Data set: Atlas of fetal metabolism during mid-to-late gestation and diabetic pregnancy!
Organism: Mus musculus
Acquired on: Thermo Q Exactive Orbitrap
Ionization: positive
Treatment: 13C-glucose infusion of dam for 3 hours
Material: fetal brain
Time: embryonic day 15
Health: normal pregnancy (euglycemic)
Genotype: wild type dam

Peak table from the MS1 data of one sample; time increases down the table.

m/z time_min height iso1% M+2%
86.1053 4.66 2.9e4 - -
135.1091 4.66 2.3e4 - -
471.2032 4.66 2.3e4 - -
247.0466 4.66 2.0e4 - -
120.0761 4.66 1.8e4 - -
204.0836 4.71 6.5e4 - -
117.1384 4.71 5.8e4 - -
197.9798 4.71 4.7e4 - -
193.1539 4.71 3.3e4 - -
444.2677 4.71 2.9e4 - -
351.2106 4.71 2.8e4 - -
327.1643 4.71 2.5e4 - -
399.0170 4.71 2.4e4 - -
132.1122 4.76 2.0e5 - -
118.0779 4.76 1.8e5 - -
118.0952 4.76 1.6e5 - -
132.0924 4.76 1.6e5 - -
320.1798 4.76 1.3e5 - -
132.1097 4.76 1.0e5 - -
204.1376 4.76 9.5e4 - -
208.1325 4.76 7.2e4 - -
392.1459 4.76 6.3e4 - -
150.0706 4.76 6.0e4 - -
202.1177 4.76 5.7e4 - -
204.1466 4.76 4.8e4 - -
118.0499 4.76 4.5e4 - -
405.1559 4.76 2.5e4 - -
206.1090 4.76 2.5e4 - -
150.0361 4.81 2.2e5 - -
118.0764 4.81 1.7e5 - -
118.0928 4.81 1.4e5 - -
211.0678 4.81 1.4e5 - -
85.0279 4.81 1.3e5 - -
118.1194 4.81 8.5e4 - -
150.0496 4.81 8.3e4 - -
150.0674 4.81 7.6e4 - -
209.0677 4.81 6.5e4 - -
172.0393 4.81 6.2e4 - -
261.1195 4.81 5.9e4 - -
338.1358 4.81 5.8e4 - -
321.1999 4.81 5.3e4 - -
150.0425 4.81 4.9e4 - -
132.2236 4.81 4.6e4 - -
119.0744 4.81 2.9e4 - -
292.1484 4.81 2.6e4 - -
291.0682 4.87 2.4e5 - -
418.1366 4.87 8.6e4 - -
102.0548 4.87 7.0e4 - -
194.0214 4.87 6.4e4 - -
388.1874 4.87 6.1e4 - -
124.0965 4.87 3.8e4 - -
74.0234 4.87 3.2e4 - -
166.0523 4.87 3.1e4 - -
150.0513 4.92 2.4e5 - -
150.0793 4.92 2.2e5 - -
132.1197 4.92 2.0e5 - -
118.0916 4.92 1.9e5 - -
204.1568 4.92 1.6e5 - -
118.1036 4.92 1.2e5 - -
307.0420 4.92 1.2e5 - -
235.1638 4.92 1.2e5 - -
150.0657 4.92 1.1e5 - -
227.0627 4.92 7.7e4 - -
150.0327 4.92 7.4e4 - -
445.1621 4.92 6.5e4 - -
176.1385 4.92 5.7e4 - -
400.1802 4.92 5.7e4 - -
150.0477 4.92 5.7e4 - -
150.0829 4.92 5.1e4 - -
172.0595 4.92 4.8e4 - -
155.0442 4.92 3.2e4 - -
320.1621 4.92 2.9e4 - -
227.1125 4.92 2.3e4 - -
341.1335 4.97 1.9e5 16 -
150.0525 4.97 1.7e5 - -
119.0158 4.97 1.5e5 - -
118.1204 4.97 1.4e5 - -
136.0420 4.97 9.4e4 - -
423.1806 4.97 8.0e4 - -
431.1662 4.97 6.8e4 - -
354.1459 4.97 6.8e4 - -
249.0595 4.97 6.0e4 - -
354.1308 4.97 3.9e4 - -
142.0856 4.97 3.2e4 - -
184.0630 4.97 3.0e4 - -
149.9109 4.97 2.8e4 - -
169.1215 4.97 2.1e4 - -
213.1221 5.02 1.9e5 18 -
118.0652 5.02 1.1e5 - -
205.0654 5.02 1.1e5 - -
375.2003 5.02 8.9e4 - -
212.0815 5.02 8.8e4 - -
150.1059 5.02 8.3e4 - -
218.1124 5.02 4.9e4 - -
188.0407 5.02 4.8e4 - -
393.1749 5.02 3.9e4 - -
143.0719 5.02 3.5e4 - -
421.1978 5.02 2.9e4 - -
336.1905 5.02 2.7e4 - -
160.0750 5.02 2.4e4 - -
